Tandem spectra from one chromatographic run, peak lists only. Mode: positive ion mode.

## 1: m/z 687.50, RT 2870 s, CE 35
317.32 | 73; 573.44 | 630; 574.45 | 727; 575.47 | 999; 640.86 | 24; 667.41 | 33; 668.14 | 30; 669.02 | 37

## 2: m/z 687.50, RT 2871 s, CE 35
317.25 | 51; 318.37 | 24; 573.46 | 502; 574.40 | 647; 575.38 | 999; 668.34 | 42

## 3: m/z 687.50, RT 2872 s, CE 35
313.20 | 22; 317.34 | 39; 431.03 | 34; 493.36 | 24; 573.44 | 417; 574.46 | 649; 575.41 | 999; 667.84 | 27; 669.17 | 20

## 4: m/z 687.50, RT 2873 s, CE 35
317.28 | 60; 318.30 | 27; 430.02 | 33; 493.15 | 26; 573.44 | 616; 574.40 | 679; 575.49 | 999; 640.26 | 22; 668.39 | 22

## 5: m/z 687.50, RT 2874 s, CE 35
313.28 | 20; 317.33 | 60; 318.38 | 24; 430.17 | 31; 431.12 | 22; 493.24 | 29; 573.43 | 616; 574.45 | 691; 575.42 | 999; 618.83 | 28; 668.24 | 29

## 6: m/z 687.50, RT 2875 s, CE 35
313.36 | 22; 317.34 | 54; 318.29 | 25; 493.17 | 24; 573.41 | 464; 574.39 | 631; 575.39 | 999; 619.00 | 20; 668.40 | 41

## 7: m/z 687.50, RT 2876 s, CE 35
317.31 | 44; 318.33 | 26; 428.98 | 24; 430.10 | 37; 493.42 | 27; 573.51 | 645; 574.49 | 649; 575.44 | 999; 667.55 | 22; 668.25 | 34; 669.37 | 29

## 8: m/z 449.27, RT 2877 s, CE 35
169.08 | 67; 187.02 | 23; 245.37 | 50; 263.26 | 50; 337.24 | 999; 430.49 | 60; 431.12 | 353

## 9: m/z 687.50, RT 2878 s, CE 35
317.31 | 48; 318.26 | 22; 429.05 | 28; 429.97 | 21; 493.29 | 25; 573.38 | 539; 574.44 | 702; 575.42 | 999; 619.15 | 21; 640.42 | 23; 667.33 | 25; 668.23 | 21; 669.27 | 20

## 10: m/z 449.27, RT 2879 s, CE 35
168.95 | 57; 187.07 | 23; 245.29 | 40; 263.33 | 36; 337.27 | 999; 431.02 | 424

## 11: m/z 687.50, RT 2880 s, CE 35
313.51 | 20; 317.25 | 59; 431.16 | 21; 493.28 | 23; 573.42 | 603; 574.39 | 623; 575.50 | 999; 667.39 | 26; 668.35 | 47; 669.44 | 29

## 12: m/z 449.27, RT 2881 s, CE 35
169.12 | 57; 186.96 | 21; 245.32 | 38; 263.28 | 34; 337.31 | 999; 431.00 | 433

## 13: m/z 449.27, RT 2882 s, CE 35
169.14 | 53; 187.03 | 28; 245.22 | 64; 263.34 | 44; 337.29 | 999; 338.36 | 34; 431.06 | 439

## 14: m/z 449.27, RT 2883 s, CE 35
169.08 | 67; 187.10 | 27; 245.13 | 48; 263.33 | 45; 337.23 | 999; 338.23 | 27; 431.00 | 445

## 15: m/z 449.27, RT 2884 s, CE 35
168.99 | 56; 187.12 | 22; 245.26 | 43; 263.23 | 44; 337.29 | 999; 338.39 | 25; 431.07 | 445

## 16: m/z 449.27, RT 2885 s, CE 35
168.99 | 52; 187.05 | 27; 245.29 | 49; 263.21 | 47; 337.27 | 999; 338.33 | 22; 431.04 | 429

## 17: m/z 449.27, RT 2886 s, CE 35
168.99 | 63; 187.03 | 21; 245.27 | 45; 263.32 | 36; 337.25 | 999; 338.33 | 21; 431.04 | 409

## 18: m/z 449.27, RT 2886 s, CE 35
168.98 | 52; 245.29 | 49; 263.24 | 42; 337.22 | 999; 338.21 | 23; 431.02 | 413

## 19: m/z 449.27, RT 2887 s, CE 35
169.13 | 56; 187.04 | 22; 245.35 | 42; 263.23 | 49; 337.31 | 999; 431.06 | 416

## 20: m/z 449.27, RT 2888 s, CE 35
169.11 | 51; 245.27 | 40; 263.32 | 41; 337.26 | 999; 338.33 | 29; 431.06 | 415

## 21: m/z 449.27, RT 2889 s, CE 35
169.01 | 59; 245.33 | 47; 263.22 | 36; 337.27 | 999; 431.03 | 414

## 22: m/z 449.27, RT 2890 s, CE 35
169.07 | 58; 187.07 | 23; 245.24 | 49; 263.23 | 35; 337.30 | 999; 431.09 | 413

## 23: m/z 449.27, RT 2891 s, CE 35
169.04 | 70; 187.00 | 28; 245.32 | 39; 263.26 | 36; 337.29 | 999; 338.31 | 28; 431.05 | 420

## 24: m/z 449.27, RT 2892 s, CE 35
169.09 | 56; 187.06 | 28; 245.30 | 38; 263.28 | 41; 337.25 | 999; 338.27 | 34; 430.98 | 440

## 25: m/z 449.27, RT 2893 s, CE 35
169.06 | 62; 187.08 | 31; 245.21 | 50; 263.22 | 36; 337.21 | 999; 338.39 | 30; 430.37 | 30; 431.05 | 358

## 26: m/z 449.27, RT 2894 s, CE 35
169.08 | 63; 187.08 | 29; 245.32 | 53; 263.26 | 39; 337.21 | 999; 431.05 | 402

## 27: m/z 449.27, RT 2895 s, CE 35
169.10 | 65; 187.03 | 26; 245.32 | 47; 263.22 | 44; 337.26 | 999; 338.18 | 23; 431.01 | 417

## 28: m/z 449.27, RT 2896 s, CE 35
169.10 | 63; 186.96 | 27; 245.36 | 41; 263.29 | 39; 337.30 | 999; 338.36 | 52; 431.06 | 432

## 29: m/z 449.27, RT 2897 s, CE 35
169.05 | 53; 187.07 | 26; 245.31 | 50; 263.40 | 47; 337.29 | 999; 431.06 | 425

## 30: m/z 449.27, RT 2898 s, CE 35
169.08 | 61; 187.06 | 21; 245.26 | 44; 263.35 | 36; 337.30 | 999; 431.13 | 418

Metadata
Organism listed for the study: Arabidopsis thaliana
MS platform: LTQ-FT (Thermo Fisher Scientific)
This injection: tissue: culture cell; ecotype: T87; organism: Arabidopsis thaliana
Title: Arabidopsis thaliana T87 culture cell metabolite analysis
